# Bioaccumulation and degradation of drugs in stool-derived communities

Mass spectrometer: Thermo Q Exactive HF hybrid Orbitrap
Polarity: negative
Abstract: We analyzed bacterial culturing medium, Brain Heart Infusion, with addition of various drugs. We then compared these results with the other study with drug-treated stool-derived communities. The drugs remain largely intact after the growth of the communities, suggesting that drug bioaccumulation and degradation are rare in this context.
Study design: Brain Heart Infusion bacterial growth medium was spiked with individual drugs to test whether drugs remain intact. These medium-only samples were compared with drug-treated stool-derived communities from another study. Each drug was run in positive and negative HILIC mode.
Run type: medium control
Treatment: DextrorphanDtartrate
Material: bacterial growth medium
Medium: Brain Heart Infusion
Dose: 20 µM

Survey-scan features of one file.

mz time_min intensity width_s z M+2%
71.049 0.59 1.5e5 3 - -
305.151 0.59 1.4e5 7 - -
224.056 0.59 1.4e5 8 - -
263.077 0.59 1.3e5 5 - -
198.077 0.59 3.0e5 7 - -
199.072 0.59 2.5e5 3 - -
147.044 0.59 2.0e5 5 - -
239.112 0.59 1.7e5 6 - -
275.039 0.59 1.4e5 3 - -
341.111 0.59 1.4e5 6 - -
260.971 0.60 1.1e6 3 - -
271.167 0.60 8.9e5 6 1 -
229.033 0.60 8.7e5 3 - -
255.129 0.60 8.1e5 5 - -
323.099 0.60 7.0e5 2 - -
159.066 0.60 5.1e5 7 - -
228.034 0.60 5.1e5 6 - -
279.108 0.60 4.0e5 3 - -
295.086 0.60 4.0e5 3 - -
207.051 0.60 3.4e5 4 - -
377.018 0.60 2.8e5 2 - -
108.045 0.60 2.7e5 6 - -
333.028 0.60 2.7e5 3 - -
244.029 0.60 2.6e5 4 - -
301.974 0.60 2.5e5 2 - -
274.093 0.60 2.4e5 5 - -
241.156 0.60 2.4e5 7 - -
250.942 0.60 2.2e5 3 - -
123.019 0.60 2.1e5 4 - -
249.153 0.60 2.0e5 4 - -
199.978 0.60 1.6e5 5 - -
170.870 0.60 1.6e5 4 - -
209.082 0.60 1.4e5 8 - -
197.022 0.60 1.3e5 2 - -
245.007 0.60 1.3e5 3 - -
290.161 0.60 1.3e5 2 - -
186.023 0.61 1.4e6 4 1 -
142.033 0.61 1.1e6 4 - -
305.115 0.61 1.1e6 6 1 -
257.114 0.61 7.2e5 5 1 -
220.098 0.61 7.1e5 6 1 -
78.985 0.61 3.9e5 6 - -
303.156 0.61 3.9e5 7 - -
128.071 0.61 2.7e5 8 - -
240.085 0.61 2.4e5 5 - -
283.166 0.61 2.4e5 8 - -
245.097 0.61 2.0e5 3 - -
334.151 0.61 1.7e5 3 - -
421.162 0.61 1.5e5 3 - -
315.099 0.61 1.5e5 9 - -
220.061 0.61 1.2e5 4 - -
202.965 0.62 5.9e5 3 - -
451.293 0.62 2.9e5 6 - -
241.029 0.62 2.2e5 5 - -
180.030 0.62 2.1e5 8 - -
363.157 0.62 1.4e5 7 - -
303.139 0.62 1.3e5 5 - -
243.968 0.62 1.2e5 3 - -
257.151 0.62 1.2e6 7 - -
171.027 0.62 3.9e5 2 - -
206.997 0.62 2.9e5 5 - -
185.962 0.62 2.3e5 3 - -
216.124 0.62 1.8e5 11 - -
227.104 0.62 1.6e5 8 - -
175.097 0.62 1.5e5 5 - -
205.035 0.62 1.3e5 3 - -
117.019 0.63 4.1e5 22 - -
180.981 0.63 4.0e5 11 - -
212.038 0.63 2.6e5 4 - -
140.071 0.63 1.4e5 8 - -
111.957 0.63 1.4e5 6 - -
286.141 0.63 1.3e5 7 - -
112.971 0.63 1.3e5 7 - -
139.051 0.64 8.4e5 4 - -
125.024 0.64 4.3e5 5 - -
318.028 0.64 2.0e5 4 - -
137.035 0.64 2.0e5 4 - -
345.203 0.64 1.8e5 3 - -
371.144 0.64 1.6e5 7 - -
236.830 0.64 1.3e5 5 - -
144.045 0.64 7.9e5 5 - -
349.137 0.64 2.3e5 3 - -
286.091 0.64 2.1e5 4 - -
257.076 0.64 1.9e5 3 - -
445.195 0.64 1.9e5 3 - -
293.097 0.64 1.8e5 7 - -
366.134 0.64 1.8e5 2 - -
258.154 0.64 1.3e5 6 - -
320.146 0.65 1.3e6 4 - -
334.162 0.65 4.9e5 5 - -
235.093 0.65 3.0e5 3 - -
178.965 0.65 2.9e5 3 - -
352.009 0.65 2.7e5 3 - -
404.105 0.65 2.1e5 8 - -
334.126 0.65 1.4e5 5 - -
208.856 0.65 1.3e5 7 - -
191.855 0.66 2.6e5 7 - -
103.919 0.66 2.3e5 2 - -
265.847 0.66 1.9e5 4 - -
131.034 0.66 1.0e6 2 - -
112.953 0.66 6.8e5 7 - -
141.867 0.66 2.6e5 7 - -
163.928 0.66 2.0e5 6 - -
110.978 0.66 1.6e5 6 - -
129.975 0.66 1.3e5 5 - -
145.050 0.67 1.0e6 3 - -
306.131 0.67 4.2e5 6 - -
141.055 0.67 2.2e5 3 - -
139.039 0.67 1.7e5 7 - -
322.105 0.67 1.3e5 3 - -
239.904 0.68 1.2e6 5 - -
290.869 0.68 8.0e5 4 - -
224.909 0.68 6.3e5 5 - -
207.918 0.68 6.3e5 5 - -
263.850 0.68 4.4e5 4 - -
103.919 0.68 3.6e5 2 - -
149.912 0.68 1.9e5 4 - -
167.931 0.68 1.5e5 13 - -
193.910 0.68 1.5e5 4 - -
168.886 0.69 1.2e6 5 - -
102.985 0.69 5.5e5 4 - -
195.935 0.69 5.5e5 5 - -
186.897 0.69 4.5e5 5 - -
122.893 0.69 3.9e5 5 - -
170.884 0.69 3.6e5 5 - -
245.895 0.69 3.4e5 5 - -
240.902 0.69 3.3e5 4 - -
292.896 0.69 3.3e5 4 - -
213.916 0.69 3.2e5 4 - -
204.070 0.69 2.8e5 7 - -
162.939 0.69 2.5e5 5 - -
257.819 0.69 2.5e5 6 - -
143.864 0.69 1.9e5 7 - -
308.967 0.69 1.8e5 5 - -
185.865 0.69 1.8e5 8 - -
337.957 0.69 1.6e5 3 - -
171.029 0.69 1.5e5 3 - -
364.173 0.69 1.4e5 5 - -
431.215 0.69 1.4e5 7 - -
149.027 0.69 1.0e6 6 - -
114.055 0.69 9.8e5 9 - -
248.922 0.69 9.2e5 6 - -
195.953 0.69 2.8e5 5 - -
255.822 0.69 2.7e5 5 - -
121.076 0.69 2.7e5 3 - -
388.136 0.69 2.3e5 5 - -
60.474 0.69 1.9e5 5 - -
60.475 0.69 1.8e5 4 - -
244.119 0.69 1.6e5 15 - -
482.226 0.69 1.4e5 3 - -
239.067 0.70 1.1e6 2 1 -
212.884 0.70 7.0e5 5 - -
264.088 0.70 5.4e5 5 - -
320.110 0.70 4.7e5 5 - -
366.152 0.70 3.6e5 6 - -
232.028 0.70 3.4e5 5 - -
184.007 0.70 2.4e5 8 - -
368.146 0.70 1.8e5 5 - -
272.075 0.70 1.7e5 5 - -
316.101 0.70 1.6e5 4 - -
343.126 0.70 1.6e5 3 - -
188.998 0.70 1.4e5 19 - -
197.093 0.70 1.3e5 8 - -
337.993 0.71 5.4e5 4 - -
153.019 0.71 3.3e5 3 - -
272.093 0.71 3.0e5 11 - -
351.918 0.71 2.2e5 4 - -
172.007 0.71 2.2e5 4 - -
362.157 0.71 1.8e5 5 - -
265.104 0.71 8.3e5 5 1 -
221.078 0.71 4.3e5 4 - -
269.078 0.71 3.7e5 4 - -
243.060 0.71 2.1e5 4 - -
278.068 0.71 1.9e5 4 - -
290.009 0.71 1.7e5 4 - -
253.047 0.71 1.7e5 5 - -
419.215 0.71 1.5e5 6 - -
448.184 0.71 1.4e5 6 - -
375.189 0.72 6.9e5 6 1 -
190.050 0.72 5.9e5 7 - -
168.041 0.72 4.5e5 3 - -
411.131 0.72 3.3e5 7 1 -
349.116 0.72 2.6e5 5 1 -
102.055 0.72 2.6e5 2 - -
227.140 0.72 2.3e5 10 - -
126.055 0.72 2.1e5 6 - -
171.946 0.72 2.0e5 3 - -
255.062 0.72 1.9e5 4 - -
179.001 0.72 1.9e5 4 - -
385.993 0.72 1.9e5 5 - -
590.247 0.72 1.9e5 5 - -
394.141 0.72 1.8e5 4 - -
63.992 0.72 1.8e5 5 - -
306.095 0.72 1.6e5 5 - -
364.137 0.72 1.3e5 5 - -
371.977 0.72 1.3e5 2 - -
188.949 0.73 1.3e6 3 - -
187.042 0.73 1.2e6 2 - -
128.017 0.73 8.0e5 4 - -
157.011 0.73 4.6e5 3 - -
144.959 0.73 3.4e5 3 - -
405.199 0.73 3.0e5 4 - -
186.045 0.73 2.9e5 2 - -
349.902 0.73 1.9e5 2 - -
232.975 0.73 1.7e5 2 - -
256.065 0.73 1.5e5 6 - -
360.142 0.73 1.5e5 6 - -
111.008 0.73 1.5e5 4 - -
242.093 0.73 1.4e5 6 - -
174.002 0.73 1.3e5 2 - -
175.061 0.73 6.2e5 6 - -
209.067 0.73 4.9e5 3 - -
292.115 0.73 4.0e5 3 - -
203.111 0.73 3.0e5 6 - -
352.118 0.73 1.7e5 7 - -
417.199 0.73 1.4e5 6 - -
227.997 0.73 1.4e5 5 - -
218.013 0.74 9.2e5 3 - -
87.008 0.74 5.9e5 9 - -
216.056 0.74 5.2e5 3 - -
184.097 0.74 3.9e5 3 - -
320.074 0.74 3.1e5 5 - -
112.040 0.74 2.2e5 4 - -
280.130 0.74 2.1e5 5 - -
195.086 0.74 1.7e5 2 - -
295.130 0.74 1.3e5 4 - -
94.994 0.75 1.2e6 3 - -
125.035 0.75 5.1e5 4 - -
175.097 0.75 4.8e5 3 - -
117.018 0.75 3.6e5 3 - -
268.060 0.75 3.0e5 3 - -
332.125 0.75 2.8e5 6 - -
286.120 0.75 2.8e5 6 - -
249.098 0.75 2.1e5 3 - -
170.045 0.75 2.1e5 6 - -
254.013 0.75 1.3e5 2 - -
119.034 0.76 1.3e6 4 - -
250.072 0.76 7.6e5 4 1 -
246.067 0.76 5.1e5 3 - -
71.013 0.76 4.9e5 4 - -
155.011 0.76 3.9e5 4 - -
243.099 0.76 3.7e5 10 - -
152.035 0.76 2.8e5 7 - -
291.200 0.76 2.2e5 7 - -
83.013 0.76 1.4e5 3 - -
233.028 0.76 1.3e5 3 - -
527.251 0.76 4.7e5 5 1 -
290.034 0.76 4.0e5 5 - -
269.151 0.76 2.9e5 7 - -
190.017 0.76 2.8e5 5 - -
342.172 0.76 2.6e5 3 - -
277.184 0.76 2.3e5 8 - -
129.082 0.76 2.2e5 4 - -
253.119 0.76 1.4e5 12 - -
305.216 0.76 1.4e5 9 - -
102.027 0.76 1.3e5 3 - -
368.219 0.76 1.3e5 7 - -
250.109 0.77 8.5e5 4 - -
245.093 0.77 6.8e5 3 1 -
303.125 0.77 4.2e5 3 - -
138.055 0.77 3.8e5 11 - -
147.026 0.77 3.2e5 5 - -
162.838 0.77 2.7e5 4 - -
129.030 0.77 2.2e5 3 - -
289.141 0.77 1.7e5 4 - -
87.044 0.78 7.4e5 3 - -
317.078 0.78 1.4e5 7 - -
348.170 0.78 1.4e5 3 - -
411.103 0.78 3.6e5 4 - -
303.084 0.78 2.7e5 7 - -
173.056 0.78 2.2e5 2 - -
145.031 0.78 2.0e5 6 - -
308.955 0.78 1.7e5 5 - -
386.198 0.78 1.5e5 3 - -
434.198 0.78 1.3e5 4 - -
343.924 0.78 1.3e5 5 - -
253.002 0.79 1.4e6 3 - -
216.930 0.79 4.0e5 3 - -
208.061 0.79 3.6e5 6 - -
358.167 0.79 3.0e5 3 - -
297.075 0.79 2.9e5 5 - -
317.125 0.79 2.7e5 3 - -
165.019 0.79 2.5e5 6 - -
214.072 0.79 2.2e5 5 - -
213.124 0.79 1.7e5 6 - -
251.112 0.79 1.6e5 5 - -
345.135 0.79 1.6e5 3 - -
221.012 0.79 1.4e5 3 - -
356.219 0.79 1.3e5 3 - -
376.157 0.80 9.7e5 4 1 -
329.013 0.80 6.8e5 5 - -
153.041 0.80 6.0e5 4 - -
201.088 0.80 6.0e5 5 - -
255.135 0.80 5.5e5 5 1 -
496.283 0.80 3.1e5 4 - -
441.168 0.80 2.8e5 4 - -
229.083 0.80 2.6e5 5 - -
293.055 0.80 2.1e5 5 - -
394.198 0.80 2.0e5 5 - -
240.088 0.80 2.0e5 5 - -
457.069 0.80 1.6e5 2 - -
272.114 0.80 1.4e5 5 - -
213.022 0.80 1.3e5 6 - -
251.070 0.80 7.1e5 6 - -
232.119 0.80 7.0e5 3 - -
362.141 0.80 4.1e5 3 1 -
156.030 0.80 3.6e5 3 - -
467.097 0.80 3.3e5 2 - -
366.166 0.80 3.3e5 3 - -
237.040 0.80 3.1e5 4 - -
246.078 0.80 2.6e5 8 - -
285.182 0.80 1.7e5 5 - -
152.071 0.80 1.3e5 6 - -
309.101 0.81 1.5e6 3 1 -
389.154 0.81 6.8e5 4 1 -
219.059 0.81 6.2e5 4 - -
184.080 0.81 3.3e5 5 - -
324.010 0.81 3.3e5 5 - -
283.007 0.81 3.2e5 5 - -
221.056 0.81 3.0e5 3 - -
102.019 0.81 2.9e5 5 - -
169.017 0.81 2.6e5 3 - -
195.077 0.81 2.6e5 5 - -
420.182 0.81 2.5e5 5 - -
157.050 0.81 2.4e5 3 - -
196.098 0.81 2.3e5 4 - -
187.061 0.81 2.1e5 4 - -
415.168 0.81 1.9e5 2 - -
439.257 0.81 1.9e5 5 - -
289.012 0.81 1.8e5 19 - -
127.997 0.81 1.8e5 4 - -
427.225 0.81 1.8e5 3 - -
354.081 0.81 1.8e5 4 - -
245.049 0.81 1.7e5 4 - -
218.997 0.81 1.7e5 5 - -
311.125 0.81 1.6e5 3 - -
315.156 0.81 1.6e5 7 - -
281.115 0.81 1.5e5 7 - -
228.087 0.81 1.5e5 14 - -
297.109 0.81 1.4e5 7 - -
125.024 0.81 1.4e5 5 - -
374.144 0.82 1.0e6 4 1 -
84.950 0.82 9.0e5 8 - -
331.156 0.82 6.8e5 3 1 -
112.016 0.82 5.6e5 3 - -
256.950 0.82 3.5e5 4 - -
189.040 0.82 3.4e5 5 - -
509.209 0.82 3.4e5 4 - -
197.056 0.82 3.2e5 3 - -
325.141 0.82 3.1e5 6 - -
266.115 0.82 2.7e5 4 - -
257.078 0.82 2.5e5 5 - -
132.867 0.82 2.4e5 7 - -
372.183 0.82 2.4e5 3 - -
232.932 0.82 2.3e5 6 - -
182.387 0.82 2.3e5 4 - -
154.050 0.82 1.9e5 7 - -
213.088 0.82 1.8e5 11 - -
179.034 0.82 1.7e5 5 - -
94.029 0.82 1.6e5 4 - -
267.010 0.82 1.4e5 10 - -
79.956 0.82 1.4e5 7 - -
134.865 0.82 1.4e5 10 - -
208.010 0.82 1.3e5 4 - -
235.004 0.82 1.2e5 12 - -
480.172 0.83 9.8e5 3 1 -
301.141 0.83 9.7e5 5 1 -
151.006 0.83 9.7e5 5 - -
243.135 0.83 7.5e5 5 1 -
295.109 0.83 5.5e5 3 - -
425.209 0.83 4.9e5 5 1 -
328.156 0.83 4.3e5 3 - -
410.209 0.83 3.0e5 3 - -
233.012 0.83 2.9e5 5 - -
247.109 0.83 2.7e5 5 - -
413.209 0.83 2.4e5 3 - -
491.252 0.83 2.2e5 5 - -
179.038 0.83 2.1e5 4 - -
370.016 0.83 2.1e5 5 - -
149.024 0.83 2.0e5 5 - -
230.067 0.83 1.9e5 4 - -
316.120 0.83 1.9e5 5 - -
173.926 0.83 1.6e5 5 - -
289.121 0.83 1.6e5 5 - -
193.054 0.83 1.6e5 7 - -
263.035 0.83 1.5e5 7 - -
252.037 0.83 1.5e5 5 - -
446.292 0.83 1.5e5 5 - -
96.969 0.83 1.5e5 8 - -
154.087 0.83 1.5e5 5 - -
285.146 0.83 1.4e5 12 - -
154.998 0.83 1.4e5 5 - -
241.041 0.83 1.4e5 6 - -
289.141 0.83 1.4e5 2 - -
222.937 0.83 1.4e5 5 - -
453.272 0.83 1.3e5 7 - -
211.017 0.83 1.3e5 5 - -
229.119 0.83 1.5e6 7 1 -
216.088 0.83 1.4e6 7 1 -
115.039 0.83 1.2e6 6 - -
